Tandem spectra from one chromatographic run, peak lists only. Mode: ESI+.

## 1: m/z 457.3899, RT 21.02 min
strong (>30%): 121.014 137.009
medium (5-30%): 104.983 118.998 122.014 153.004 155.019 171.014 205.108 223.119 391.307 457.389
weak (<5%): 139.006 221.104 373.296

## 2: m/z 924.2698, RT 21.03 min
strong (>30%): 281.051 341.018 355.070 371.101
medium (5-30%): 73.047 147.066 149.045 221.085 223.064 225.043 266.999 285.010 297.082 299.062 359.029 429.089 445.119 924.267
weak (<5%): 207.033 415.038 519.138 889.233

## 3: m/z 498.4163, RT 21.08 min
strong (>30%): 121.014 137.009
medium (5-30%): 118.998 122.014 153.004 171.015 457.389 475.400
weak (<5%): 75.027 139.007 155.020 205.108 223.119 254.249

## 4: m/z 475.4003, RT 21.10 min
strong (>30%): 121.014 137.009
medium (5-30%): 118.998 153.004 171.014 457.389 475.400
weak (<5%): 139.007 155.019 205.108 223.119

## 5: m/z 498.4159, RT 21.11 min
strong (>30%): 121.014 137.009 475.399
medium (5-30%): 118.999 153.004 171.015 205.107 457.389
weak (<5%): 75.026 139.006 223.118 254.249 391.306

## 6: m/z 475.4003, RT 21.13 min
strong (>30%): 121.014 137.009
medium (5-30%): 118.999 153.004 155.020 171.015 457.389 475.400
weak (<5%): 205.108 223.118

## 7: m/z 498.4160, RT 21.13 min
strong (>30%): 121.014 137.009 475.400
medium (5-30%): 153.004 171.015 205.108 457.389
weak (<5%): 139.007 223.118 254.248

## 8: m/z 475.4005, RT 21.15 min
strong (>30%): 121.014 137.009
medium (5-30%): 118.998 122.014 153.004 155.020 171.015 457.388 475.400
weak (<5%): 139.007 205.108 223.118

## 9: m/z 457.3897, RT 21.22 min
strong (>30%): 121.014 137.009
medium (5-30%): 104.983 118.998 122.014 153.004 171.014 205.108 223.118 391.306 457.388
weak (<5%): 139.006 155.019 221.103 239.114 373.295

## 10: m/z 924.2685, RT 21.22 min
strong (>30%): 281.052 341.018 355.070 371.101
medium (5-30%): 73.047 147.066 149.046 207.033 221.085 223.064 225.043 267.000 285.010 297.084 299.062 359.029 429.089 445.121 924.268
weak (<5%): 415.036 519.139 890.233

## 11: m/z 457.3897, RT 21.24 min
strong (>30%): 121.014 137.009
medium (5-30%): 104.983 118.998 122.014 153.004 155.020 171.014 205.108 391.307 457.389
weak (<5%): 139.006 221.103 223.119 373.295

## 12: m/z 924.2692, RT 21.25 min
strong (>30%): 281.052 341.019 355.070 371.101
medium (5-30%): 73.047 147.066 149.046 207.033 221.085 223.064 225.044 267.000 285.010 297.083 299.062 359.029 429.089 445.120 924.268
weak (<5%): 415.038 519.140 889.231

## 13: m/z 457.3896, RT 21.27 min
strong (>30%): 121.014 137.009
medium (5-30%): 104.983 118.998 122.014 153.004 171.015 205.108 457.389
weak (<5%): 139.006 155.019 221.103 223.118 373.296 391.306

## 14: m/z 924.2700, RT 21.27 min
strong (>30%): 281.051 341.018 355.070 371.101
medium (5-30%): 73.047 147.066 149.046 207.033 221.084 223.064 225.043 267.000 285.010 297.083 299.062 359.029 429.090 445.120 924.268
weak (<5%): 415.036 519.139 889.232

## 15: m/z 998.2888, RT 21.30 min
strong (>30%): 355.070 371.101
medium (5-30%): 73.047 149.045 207.033 223.065 225.042 266.999 281.052 285.010 299.062 341.018 359.029 429.089 445.120 503.108 963.251 998.285

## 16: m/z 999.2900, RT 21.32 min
strong (>30%): 281.051 355.070 371.102
medium (5-30%): 73.047 223.064 225.045 266.999 285.010 299.062 341.018 359.029 429.089 445.119 963.254

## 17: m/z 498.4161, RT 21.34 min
strong (>30%): 121.014 137.009
medium (5-30%): 118.998 122.014 153.004 171.014 457.389 475.400
weak (<5%): 104.983 139.006 205.108 223.118 391.306

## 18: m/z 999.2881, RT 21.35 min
strong (>30%): 281.051 355.070 371.102
medium (5-30%): 73.047 147.066 149.046 221.086 223.064 225.044 267.000 285.011 297.084 299.063 341.018 359.029 429.088 445.120
weak (<5%): 503.108 519.138 964.249

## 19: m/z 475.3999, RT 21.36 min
strong (>30%): 121.014 137.009
medium (5-30%): 118.999 153.004 155.019 171.015 457.389 475.400
weak (<5%): 139.006 205.108 223.118

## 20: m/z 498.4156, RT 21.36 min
strong (>30%): 121.014 137.009 475.400
medium (5-30%): 118.998 153.004 171.014 457.389
weak (<5%): 139.008 205.107 223.119 391.306

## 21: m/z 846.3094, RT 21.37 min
strong (>30%): 73.047 143.126 223.064 281.052 293.143 299.063 341.019 355.071 359.030 371.102 425.149 441.181 846.309
medium (5-30%): 161.137 207.032 225.044 267.000 285.011 297.084 369.141 445.120 515.199

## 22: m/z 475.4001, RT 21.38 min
strong (>30%): 121.014 137.009
medium (5-30%): 153.004 155.020 171.014 457.389 475.400
weak (<5%): 139.006 205.108 223.118

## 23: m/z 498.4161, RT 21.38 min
strong (>30%): 121.014 137.009 475.399
medium (5-30%): 118.999 153.004 171.015 457.388
weak (<5%): 139.007 205.108 223.119 391.307

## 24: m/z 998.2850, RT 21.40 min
strong (>30%): 355.070 371.102
medium (5-30%): 73.047 149.046 207.033 223.065 225.043 266.999 281.052 285.010 299.063 341.019 359.030 429.090 445.120 963.253 998.286
weak (<5%): 503.109

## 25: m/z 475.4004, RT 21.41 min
strong (>30%): 121.014 137.009
medium (5-30%): 153.004 171.015 457.389 475.400
weak (<5%): 139.006 155.020 205.108 223.118

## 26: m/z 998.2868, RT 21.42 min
strong (>30%): 355.070 371.101
medium (5-30%): 73.047 223.064 225.044 266.999 281.051 285.011 299.063 341.018 359.029 429.088 445.120 963.251
weak (<5%): 503.108 519.140

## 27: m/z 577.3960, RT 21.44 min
strong (>30%): 224.989 239.005 240.984
medium (5-30%): 252.984 255.000 256.979 270.994 309.083 325.078 327.092
weak (<5%): 164.986 577.395

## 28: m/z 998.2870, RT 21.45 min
strong (>30%): 355.070 371.102
medium (5-30%): 73.047 149.046 223.064 225.044 266.999 281.051 285.010 299.062 341.018 359.029 429.089 445.120 964.253 998.287
weak (<5%): 503.110

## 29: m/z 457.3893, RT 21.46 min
strong (>30%): 121.014 137.009
medium (5-30%): 104.983 118.998 122.014 153.004 171.014 205.108 223.118 457.389
weak (<5%): 139.006 155.020 221.103 239.113 373.295 391.306

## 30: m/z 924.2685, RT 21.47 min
strong (>30%): 73.047 223.064 281.052 341.018 355.070 371.101
medium (5-30%): 143.126 149.045 221.085 225.044 266.999 285.011 293.142 297.083 299.063 359.029 429.090 445.120 519.140 889.231 922.327 924.266

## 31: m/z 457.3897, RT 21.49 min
strong (>30%): 121.014 137.009
medium (5-30%): 104.983 118.998 122.014 153.004 171.015 205.108 457.389
weak (<5%): 123.011 139.007 155.020 221.103 223.118 373.296 391.306

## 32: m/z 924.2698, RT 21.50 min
strong (>30%): 223.064 341.019 355.070 371.102
medium (5-30%): 73.047 149.046 207.033 225.044 266.999 281.051 285.011 293.142 299.062 359.029 425.150 429.089 445.121 922.325 924.267
weak (<5%): 441.181 519.139 889.227

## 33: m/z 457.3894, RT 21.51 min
strong (>30%): 121.014 137.009
medium (5-30%): 118.998 122.014 153.004 155.019 171.015 205.108 223.119 391.305 457.389
weak (<5%): 104.983 139.006 239.113 373.295

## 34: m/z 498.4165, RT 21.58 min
strong (>30%): 121.014 137.009
medium (5-30%): 118.998 122.014 153.004 155.019 171.014 457.389 475.401
weak (<5%): 139.006 205.108 223.119 239.113 391.305

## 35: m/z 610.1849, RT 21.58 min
strong (>30%): 73.047 147.066 221.085 267.000 281.052 285.011 299.063 355.070 610.183
medium (5-30%): 149.045 167.057 239.096 326.966 371.101 400.985 418.995 433.299 577.126
weak (<5%): 225.044 240.096 252.984

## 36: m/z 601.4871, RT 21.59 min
strong (>30%): 164.986 179.002 194.996 601.486
medium (5-30%): 180.981 197.012 210.992 213.007 214.987 229.002 249.080
weak (<5%): 267.090

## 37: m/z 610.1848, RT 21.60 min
strong (>30%): 73.047 147.066 149.045 221.085 267.000 281.052 285.010 355.070 610.184
medium (5-30%): 207.033 225.043 239.095 299.062 326.967 344.976 400.985 418.997
weak (<5%): 167.056 240.097 371.103 415.038 577.127

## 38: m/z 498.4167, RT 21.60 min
strong (>30%): 121.014 137.009 475.400
medium (5-30%): 118.998 153.004 171.014 457.388
weak (<5%): 139.007 205.108 223.118 254.247

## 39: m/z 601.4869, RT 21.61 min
strong (>30%): 164.986 179.001 194.997 601.486
medium (5-30%): 180.981 197.012 198.992 210.991 213.007 214.987 229.001 249.079
weak (<5%): 182.996 267.090

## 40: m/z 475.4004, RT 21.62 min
strong (>30%): 121.014 137.009
medium (5-30%): 118.998 153.004 171.014 457.389 475.400
weak (<5%): 139.006 205.108

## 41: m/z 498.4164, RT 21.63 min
strong (>30%): 121.014 137.009 475.399
medium (5-30%): 118.998 153.004 171.014 205.108 457.388
weak (<5%): 223.118 373.297

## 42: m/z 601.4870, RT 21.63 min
strong (>30%): 164.986 179.001 180.981 194.997 601.485
medium (5-30%): 197.012 210.992 213.007 229.002 249.079
weak (<5%): 267.092

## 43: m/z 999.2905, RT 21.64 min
strong (>30%): 281.051 341.018 355.070 371.101
medium (5-30%): 73.047 149.045 207.032 223.064 225.044 267.000 285.010 299.062 359.029 429.089 445.120 964.251

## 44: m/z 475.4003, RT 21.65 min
strong (>30%): 121.014 137.009
medium (5-30%): 118.999 153.004 155.019 171.015 457.389 475.400
weak (<5%): 205.107 239.114

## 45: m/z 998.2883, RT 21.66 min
strong (>30%): 355.070 371.101
medium (5-30%): 73.048 149.045 223.064 225.044 267.000 281.052 285.010 297.084 299.062 341.018 359.029 429.089 445.121 964.247 998.287
weak (<5%): 503.108

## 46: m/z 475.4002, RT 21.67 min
strong (>30%): 121.014 137.009
medium (5-30%): 118.999 153.004 171.015 457.389 475.400
weak (<5%): 221.103 239.115

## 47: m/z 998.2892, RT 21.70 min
strong (>30%): 355.071 371.102
medium (5-30%): 73.047 149.045 207.032 223.065 225.044 267.000 281.052 285.011 299.062 341.018 359.029 429.089 445.120 963.250 998.290
weak (<5%): 503.108

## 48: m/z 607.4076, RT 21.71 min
strong (>30%): 73.047 147.066 149.046 221.085 267.000 281.051 285.010 299.062 355.070
medium (5-30%): 167.055 239.095 252.984 256.979 400.987 418.998 577.126
weak (<5%): 371.102

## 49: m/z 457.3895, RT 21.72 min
strong (>30%): 121.014 137.009
medium (5-30%): 104.983 118.998 153.004 171.014 205.108 223.119 457.389
weak (<5%): 373.295

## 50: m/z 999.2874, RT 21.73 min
strong (>30%): 355.070 371.101
medium (5-30%): 73.047 149.046 221.085 223.064 225.044 267.000 281.051 285.010 299.062 341.018 359.029 429.090 445.120
weak (<5%): 503.105 963.252

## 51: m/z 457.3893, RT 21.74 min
strong (>30%): 121.014 137.009
medium (5-30%): 153.004 171.015 205.107 223.118 391.305 457.389

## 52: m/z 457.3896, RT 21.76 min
strong (>30%): 121.014 137.009
medium (5-30%): 118.998 153.004 171.015 205.108 457.391
weak (<5%): 223.119

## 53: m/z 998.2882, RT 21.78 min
strong (>30%): 355.071 371.101
medium (5-30%): 73.047 147.066 223.064 225.044 266.999 281.052 285.012 299.062 341.018 359.030 429.089 445.121 963.251 998.287
weak (<5%): 503.108

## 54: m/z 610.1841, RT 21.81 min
strong (>30%): 73.047 147.066 149.045 221.085 266.999 281.051 285.010 299.062 355.070 610.183
medium (5-30%): 167.056 207.032 225.043 239.096 326.966 344.976 400.985 418.995
weak (<5%): 240.096 371.102 415.037 577.126

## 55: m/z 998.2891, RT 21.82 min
strong (>30%): 355.070 371.101
medium (5-30%): 73.047 207.032 223.064 225.044 267.000 281.052 285.010 299.062 341.018 359.030 429.088 445.121 998.286
weak (<5%): 503.105 964.249

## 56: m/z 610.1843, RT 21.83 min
strong (>30%): 73.047 147.066 149.045 221.085 239.095 267.000 281.052 285.010 299.063 355.070 610.183
medium (5-30%): 167.056 207.033 225.043 240.096 326.966 344.977 400.985 418.998
weak (<5%): 371.101 415.037 577.126

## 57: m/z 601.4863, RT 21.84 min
strong (>30%): 164.986 179.001 194.997 601.486
medium (5-30%): 180.981 182.996 197.012 198.992 210.991 213.007 214.987 229.002
weak (<5%): 249.080 263.095 267.090

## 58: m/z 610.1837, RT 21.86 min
strong (>30%): 73.047 147.066 149.045 221.084 239.095 266.999 281.051 285.010 299.062 355.070 610.183
medium (5-30%): 167.056 225.044 240.096 326.966 344.976 400.985 418.996
weak (<5%): 252.984 371.102 433.299 577.126

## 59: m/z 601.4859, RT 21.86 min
strong (>30%): 164.986 179.001 194.997 601.486
medium (5-30%): 180.981 197.012 198.992 210.992 213.007 214.987 229.002 249.080
weak (<5%): 182.995 267.091 281.106

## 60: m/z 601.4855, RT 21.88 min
strong (>30%): 164.986 179.001 194.997 601.486
medium (5-30%): 180.981 197.012 198.991 210.991 213.007 229.002 249.080
weak (<5%): 182.996 267.091

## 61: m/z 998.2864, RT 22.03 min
strong (>30%): 281.051 355.070 371.101
medium (5-30%): 73.047 223.064 225.043 267.000 285.009 297.084 299.062 341.018 359.029 429.089 445.121 963.246 998.290
weak (<5%): 503.108

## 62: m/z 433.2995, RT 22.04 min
strong (>30%): 164.986 179.002 180.981 194.997 433.298
medium (5-30%): 197.012 210.991 213.007 229.002 249.080
weak (<5%): 182.996

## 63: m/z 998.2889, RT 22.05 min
strong (>30%): 281.052 355.070 371.102
medium (5-30%): 73.047 223.064 225.045 266.999 285.009 299.063 341.018 359.028 429.088 445.119 503.107 963.253 998.287

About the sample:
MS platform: impact II
Run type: blank
Title: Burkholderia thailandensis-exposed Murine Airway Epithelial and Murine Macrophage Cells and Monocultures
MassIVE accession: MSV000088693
